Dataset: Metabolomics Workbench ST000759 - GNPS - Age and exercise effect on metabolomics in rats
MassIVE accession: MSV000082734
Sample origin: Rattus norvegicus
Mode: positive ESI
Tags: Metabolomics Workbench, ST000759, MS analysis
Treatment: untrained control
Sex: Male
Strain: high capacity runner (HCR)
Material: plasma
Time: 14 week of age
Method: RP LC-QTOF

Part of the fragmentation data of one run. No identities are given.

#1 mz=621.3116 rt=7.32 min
major: [453.1276 565.2562 621.3094]
minor: [213.1653 215.1477 223.0580 271.2032 279.1172 335.1825 397.0615 433.1593 509.1868 509.2035 556.2784 603.5702]

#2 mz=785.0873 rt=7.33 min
major: [184.0726 601.5172 725.5106 762.6070 785.0853]
minor: [146.9807 579.5347 579.5518 602.5123 726.5019 726.5305 766.6755 780.5579 781.5528]

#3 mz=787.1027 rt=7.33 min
major: [184.0729]
minor: [185.0762 762.6025 763.6085 784.5871 785.5854 787.0970]

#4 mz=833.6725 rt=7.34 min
major: [650.5846 774.5772]

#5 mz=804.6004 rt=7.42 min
major: [184.0721 413.2667 414.2695 621.4852 663.5861 745.4794 746.6066]
minor: [302.1414 361.2804 387.2898 413.3084 444.3249 761.5455 784.5898 795.6321 796.6437]

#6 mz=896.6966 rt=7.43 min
major: [811.6039 838.6326]
minor: [184.0717]

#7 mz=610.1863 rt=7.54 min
major: [221.0840 266.9994 281.0515 355.0704 610.1837]
minor: [147.0654 313.2738 326.9644 337.2744 371.1000 400.9862 415.0363 489.0548 575.5021 577.1275]

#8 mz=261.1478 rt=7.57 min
major: [98.9734 99.9759 140.0024 141.0097 141.0411 200.0618 226.1978]
minor: [99.9831 140.0078 160.0351]

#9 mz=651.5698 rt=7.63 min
major: [651.5654]
minor: [59.0618 88.1132 89.1105 261.1141 363.1765 403.2526 534.5383 563.3784]

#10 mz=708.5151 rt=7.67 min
major: [551.3309 607.3929 663.4535 708.5118]
minor: [439.2065 495.2666 567.5657 667.2397]

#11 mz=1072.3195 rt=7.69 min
major: [1072.3087]
minor: [221.0837 281.0524 297.0727 341.0258 355.0738 371.0998 371.1230 429.0900 445.1126 503.0974 503.1306 519.1394 664.4633 1012.5676 1012.5990 1037.2385 1037.2946]

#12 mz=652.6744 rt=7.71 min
major: [88.1133 297.2778 311.2937 565.5634 652.6772]
minor: [283.2638 565.5815 634.6252]

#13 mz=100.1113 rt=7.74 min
major: [55.0568 83.0867 100.1142]
minor: [53.0420]

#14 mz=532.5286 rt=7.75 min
major: [143.0151 151.0958 329.2144 515.4132 532.5346]
minor: [89.0598 161.0269]

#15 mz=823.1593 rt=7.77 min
major: [750.5793 751.5781 776.5977 777.5923 809.6534 810.6588 813.6948 823.1592]
minor: [184.0731 627.5861 652.6009 653.6123 777.6190 809.5925 810.6005]

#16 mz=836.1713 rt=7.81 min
major: [652.6022 776.5923 777.5980 836.1692]
minor: [653.6063]

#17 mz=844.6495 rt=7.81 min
major: [786.6010]
minor: [184.0729 785.5507]

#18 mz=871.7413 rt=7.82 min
major: [184.0725 813.6853 871.7383]

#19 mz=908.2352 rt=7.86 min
major: [355.0701 371.1003 908.2403]
minor: [207.0324 223.0624 266.9992 281.0514 297.0841 341.0162 429.0901 445.1206 503.1138 519.1420 521.1149 812.6212 837.6706 850.6627 856.0721 878.1110]

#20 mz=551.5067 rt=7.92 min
major: [551.5025]
minor: [239.2380 256.2627 284.2963 439.1988 452.4998 506.5234 534.3271 534.4625]

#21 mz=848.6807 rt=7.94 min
major: [184.0723 686.6552 789.5726 790.6351]
minor: [668.6456 685.6549 789.4967]

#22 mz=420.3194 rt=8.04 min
major: [411.3148 420.3189]
minor: [88.1118 127.1460 149.0234 150.0260 162.9475 171.1367 184.0739 222.0187 238.9191 250.2554 264.2701 266.9598 284.9788 294.9734 297.0016 297.0266 313.0122 325.0363 325.0558 343.0489 385.3517 403.1423]

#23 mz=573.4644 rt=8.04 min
major: [59.0634 573.4669]
minor: [313.2807 538.4994 556.4428]

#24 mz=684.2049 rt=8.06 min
major: [341.0185 355.0706 429.0895 684.2024]
minor: [147.0652 207.0320 221.0846 266.9989 281.0510 295.1024 400.9860 489.0563]

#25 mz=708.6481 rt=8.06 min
major: [88.1130 551.3313 603.6064 607.3846 663.4496 708.6467]
minor: [89.1129 184.0765 495.2616 602.5680 631.5233 649.5184 690.6405 691.4709]

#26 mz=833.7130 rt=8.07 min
major: [833.7040]
minor: [184.0738 628.5275 649.5068 650.5153 650.5482 650.5829 650.6402 653.6439 653.6718 669.6508 670.6644 670.6878 671.6486 671.6735 774.5090 774.5760 774.6318 802.6790 824.6671]

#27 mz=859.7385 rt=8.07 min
major: [184.0743 801.6835 859.7300]

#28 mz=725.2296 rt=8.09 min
major: [725.2288]
minor: [59.0626 335.1238 335.2395 357.2041 413.2689 643.5301 666.4951]

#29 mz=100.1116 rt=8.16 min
major: [55.0571 83.0871 100.1144]
minor: [58.0679]

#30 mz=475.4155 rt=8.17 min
major: [107.0485 149.0585 163.1105 167.0695 419.3521 475.4148]
minor: [121.0650 205.1234 307.1115 363.1720 415.2820]

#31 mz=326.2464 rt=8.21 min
major: [88.1127 309.2276 326.2419]
minor: [89.1140 102.1302 141.0995 225.0841 225.1138 239.1419 239.1688 242.1960]

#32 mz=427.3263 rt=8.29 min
major: [418.3237 427.3272]
minor: [82.0671 88.1124 118.9211 136.9314 139.1248 162.9463 185.1181 222.0159 264.2706 295.2003 322.2059 368.3966]

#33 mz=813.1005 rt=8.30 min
major: [264.2688 632.6332 794.6861]
minor: [184.0730 614.6232 650.6342]

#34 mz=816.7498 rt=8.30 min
major: [184.0728 185.0760 798.6960]
minor: [124.9997 814.0945]

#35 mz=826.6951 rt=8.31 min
major: [184.0733 778.6112 815.7007]
minor: [654.6171]

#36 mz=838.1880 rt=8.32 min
major: [654.6157 778.6100 779.6114 838.1819]
minor: [655.6204]

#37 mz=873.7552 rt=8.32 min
major: [184.0725 815.7028 873.7549]
minor: [786.6064]

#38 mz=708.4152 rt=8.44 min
major: [59.0624 663.4562 708.4188]
minor: [88.1138 265.2691 413.2822 607.4058 630.6241 631.6120 631.6322 632.6270 649.6288 651.2125 655.5689 667.2292 667.2452 691.4555 691.5000 706.4094 706.6492]

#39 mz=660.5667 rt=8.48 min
major: [660.5687]
minor: [88.1170 264.2634 369.1897 429.3755 445.3637 454.2909 625.4988 642.6398]

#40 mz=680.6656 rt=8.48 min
major: [495.2653 551.3287 607.3898 663.4541 680.6669]
minor: [59.0619 383.3166 407.3124 575.5061]

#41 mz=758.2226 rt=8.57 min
major: [281.0520 503.1100 758.2247]
minor: [147.0652 184.0721 207.0312 221.0846 267.0000 295.1049 326.9673 341.0192 355.0711 415.0381 429.0908]

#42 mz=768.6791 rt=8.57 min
major: [310.3116 651.6574 669.6655 768.6726]
minor: [88.1115 132.1359 184.0714 283.2842 309.2976 361.2756 363.2844 467.3775 481.3913 495.4038 495.4251 523.4791 537.4932 551.5108 579.5388 585.5208 627.5440 633.6280 668.6321 668.6641 690.6180 709.4940 709.5316 751.5415]

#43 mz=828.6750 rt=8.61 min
major: [828.6843]
minor: [184.0716 687.6194 687.6447 768.6269 769.4940]

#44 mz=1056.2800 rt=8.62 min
major: [1056.2804]
minor: [266.9970 281.0517 297.0829 341.0198 355.0706 371.1022 429.0906 445.1198 503.1107 519.1393 837.6678 851.7227]

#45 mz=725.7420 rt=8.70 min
major: [88.1120 357.2005 369.3524 370.3552 708.6091 725.7429]
minor: [59.0639 89.1158 161.1287 243.2232 265.2677 321.2374 339.2529 340.2557 371.3618 372.3672 413.2732 542.4968 620.6267 637.6420 638.6529 665.4662 666.4739 666.5012 707.5579 708.4971]

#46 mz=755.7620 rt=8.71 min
major: [88.1125 454.3664 668.6718 673.6260 755.7643]
minor: [59.0647 184.0697 296.2914 365.1143 451.5172 452.5360 453.3500 453.3711 482.3770 524.4840 538.4493 580.5121 580.5503 594.5455 611.8742 661.5348 695.5092 695.5780 697.5989 702.6594]

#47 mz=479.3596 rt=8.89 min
major: [88.1132 89.1161]

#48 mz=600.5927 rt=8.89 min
major: [133.0852 313.2752 341.3053 383.3167 415.2545 565.5588 583.5667 600.5840]
minor: [89.0585 177.1120 221.1397 327.1964 411.3402 439.3786 583.4320 583.4550]

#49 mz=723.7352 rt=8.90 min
major: [632.6326 650.6478 706.5010 723.7330]
minor: [74.0979 264.2678 370.3553 551.3398 582.5313 607.3919 608.5761 663.4508 688.6810]

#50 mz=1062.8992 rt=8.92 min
major: [672.6262 1062.9038]
minor: [413.2675]

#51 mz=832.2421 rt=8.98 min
major: [355.0718 832.2443]
minor: [147.0650 207.0328 221.0843 266.9990 281.0518 341.0197 415.0387 429.0910 503.1098 577.1272 815.2188]
